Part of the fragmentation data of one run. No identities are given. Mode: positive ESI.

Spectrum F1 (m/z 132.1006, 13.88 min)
86.0927(852)
98.0053(130)
121.9640(257)
123.9650(67)
132.1007(999)

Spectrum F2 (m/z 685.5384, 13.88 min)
101.0687(20)
137.1221(25)
241.1340(27)
263.1585(32)
324.2015(47)
445.3683(22)
545.4136(33)
560.4980(25)
631.4677(31)
666.6351(36)
680.2886(25)
682.5568(60)
683.5129(84)
685.5370(999)

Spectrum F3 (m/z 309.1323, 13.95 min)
82.9414(104)
90.9756(173)
95.0859(86)
97.1010(136)
158.1242(109)
218.8742(136)
243.1988(118)
263.1415(132)
307.2726(82)
309.1317(999)

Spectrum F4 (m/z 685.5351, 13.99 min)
222.1671(19)
241.9923(20)
277.1454(22)
352.2327(20)
621.4337(17)
631.4947(26)
640.9027(16)
649.4680(17)
681.5233(24)
682.4633(33)
682.5596(81)
682.6053(20)
683.5199(146)
685.5381(999)

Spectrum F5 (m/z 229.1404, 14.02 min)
123.1155(59)
145.9499(53)
146.9558(63)
147.0862(44)
159.9677(42)
160.0312(59)
162.0407(67)
183.0093(73)
186.9820(105)
189.1128(57)
204.9859(44)
206.0706(92)
211.1244(46)
229.1399(999)

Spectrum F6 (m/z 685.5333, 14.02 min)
132.0986(34)
294.2787(23)
397.3008(38)
465.7098(24)
514.9277(23)
631.4658(37)
666.2036(28)
681.5262(23)
682.0884(25)
682.5542(58)
682.6494(26)
683.3769(26)
683.5206(157)
685.5333(999)

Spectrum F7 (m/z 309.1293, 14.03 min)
151.0934(91)
175.0322(116)
232.0856(104)
256.9167(145)
263.9798(120)
307.3124(145)
309.1315(999)

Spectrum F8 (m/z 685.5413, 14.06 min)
97.0813(37)
631.4742(33)
666.7736(29)
667.4626(31)
668.1277(47)
681.2291(29)
681.5351(43)
682.1446(65)
682.4740(45)
682.5364(111)
682.8005(39)
683.5382(71)
683.6228(31)
685.5384(999)

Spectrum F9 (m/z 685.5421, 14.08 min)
239.1014(28)
405.3016(40)
614.4810(31)
631.4703(56)
667.4738(49)
681.5303(43)
681.5669(38)
682.1284(30)
682.4706(58)
682.5503(95)
683.4175(30)
683.5142(214)
684.0358(31)
685.5441(999)

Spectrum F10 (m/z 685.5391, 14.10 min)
101.0691(74)
613.5125(35)
631.4542(33)
640.9934(33)
667.4525(64)
667.8098(61)
667.8488(34)
681.4810(32)
682.1386(68)
682.4675(49)
682.5530(159)
683.4467(35)
683.5154(196)
685.5432(999)

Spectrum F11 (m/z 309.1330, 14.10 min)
81.0668(177)
123.1133(76)
147.1165(89)
159.1107(63)
199.0119(84)
226.9510(76)
240.8981(118)
252.2323(59)
267.1211(89)
288.1001(51)
289.0632(76)
307.0882(101)
307.1618(93)
309.1333(999)

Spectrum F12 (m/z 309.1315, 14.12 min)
95.0859(91)
138.9030(73)
150.9790(77)
151.1414(62)
175.0243(40)
238.0718(91)
261.2162(110)
309.1273(999)

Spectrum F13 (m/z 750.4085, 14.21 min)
331.1459(107)
653.3309(53)
679.5524(99)
681.5596(73)
685.5425(66)
693.3532(200)
694.3499(108)
695.3209(78)
695.3654(60)
709.3800(999)
710.3811(578)
711.3814(771)
712.3882(237)
747.5188(115)

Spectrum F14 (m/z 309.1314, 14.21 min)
81.0696(151)
90.9788(257)
111.1194(121)
158.9586(96)
184.9641(126)
226.1329(156)
226.9531(55)
251.2803(116)
302.0567(101)
307.2606(86)
309.1326(999)

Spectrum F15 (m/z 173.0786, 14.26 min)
130.0641(95)
131.0807(65)
133.9889(61)
134.0683(88)
173.0785(999)

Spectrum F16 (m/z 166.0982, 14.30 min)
83.0560(77)
119.9674(62)
123.0907(86)
124.0863(151)
149.0920(113)
166.0957(999)

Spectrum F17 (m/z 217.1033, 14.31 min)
80.9453(280)
90.9741(231)
150.9329(52)
174.9600(35)
217.1049(999)

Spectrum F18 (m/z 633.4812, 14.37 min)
227.1012(55)
227.9563(31)
241.1206(70)
267.1336(38)
267.1531(36)
268.1339(40)
323.1978(30)
324.1991(132)
326.2113(45)
428.3134(33)
565.4536(70)
630.5135(56)
631.5127(138)
633.4832(999)

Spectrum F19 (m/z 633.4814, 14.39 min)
159.0424(28)
227.1050(44)
241.1147(50)
267.1349(92)
325.2095(31)
326.2177(41)
416.1492(32)
431.3697(36)
565.4537(100)
630.5201(51)
631.4410(60)
631.4751(85)
631.5284(151)
633.4803(999)

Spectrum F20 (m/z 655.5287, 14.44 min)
99.0759(29)
108.0870(46)
233.1725(26)
267.1765(23)
275.1556(40)
347.2521(29)
371.2401(33)
467.3091(28)
525.3630(29)
591.4739(44)
651.9639(46)
653.3571(36)
653.5098(518)
655.5281(999)

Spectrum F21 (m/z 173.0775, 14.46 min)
112.0828(88)
155.0684(201)
173.0763(999)

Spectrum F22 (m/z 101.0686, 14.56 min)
100.0726(28)
100.0929(37)
100.1070(24)
101.0687(999)

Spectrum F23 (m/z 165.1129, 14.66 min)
81.0340(60)
83.0589(108)
84.0777(55)
109.0772(122)
123.0900(55)
124.0846(411)
125.0853(122)
134.0930(53)
139.0966(55)
147.0899(55)
148.0836(165)
148.1103(86)
149.0809(53)
165.1104(999)

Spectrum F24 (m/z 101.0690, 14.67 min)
84.0418(19)
89.0001(99)
89.9998(41)
97.0064(16)
98.0038(16)
101.0691(999)

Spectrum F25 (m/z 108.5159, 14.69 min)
77.9977(95)
78.9943(149)
87.0023(999)
88.0028(111)
89.0057(99)
91.9384(114)
96.0074(728)
97.0074(88)
98.0128(637)
99.0030(172)
101.0075(137)
104.0170(111)
105.0089(103)
107.0148(305)

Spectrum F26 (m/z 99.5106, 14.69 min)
74.9349(64)
81.9653(52)
83.9061(131)
83.9961(104)
86.9897(89)
87.0007(107)
88.0027(999)
89.0012(147)
89.9481(67)
96.0041(254)
97.0081(919)
97.0792(70)
98.0041(238)

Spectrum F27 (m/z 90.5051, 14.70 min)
77.9974(112)
78.9953(152)
82.9935(45)
87.0018(584)
88.0020(999)
88.9990(218)

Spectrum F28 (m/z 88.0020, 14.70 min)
86.0058(471)
88.0037(999)

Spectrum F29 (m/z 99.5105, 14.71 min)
74.9286(50)
77.9966(155)
78.9973(215)
81.9554(65)
87.0018(305)
88.0021(523)
88.0210(140)
88.9999(329)
90.9451(91)
96.0078(335)
97.0077(999)
98.0057(371)

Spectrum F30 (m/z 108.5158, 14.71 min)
77.9972(215)
82.9933(108)
83.9815(34)
86.0039(138)
87.0025(999)
94.9849(31)
95.0076(52)
96.0086(231)
97.0088(47)
98.0116(366)
98.9435(32)
99.9483(82)
101.0124(30)
106.0151(30)

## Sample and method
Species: Mus musculus
Acquired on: maXis
Sample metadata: time: 11 months; material: feces; health: NASH, HCC, no IgA; extract: ethanol-water (9:1); strain: C57Bl/6; treatment: high-fat diet; method: reverse phase C18, ESI positive, maXis Impact HD; genotype: Iga knockout; antibiotics: none
Dataset: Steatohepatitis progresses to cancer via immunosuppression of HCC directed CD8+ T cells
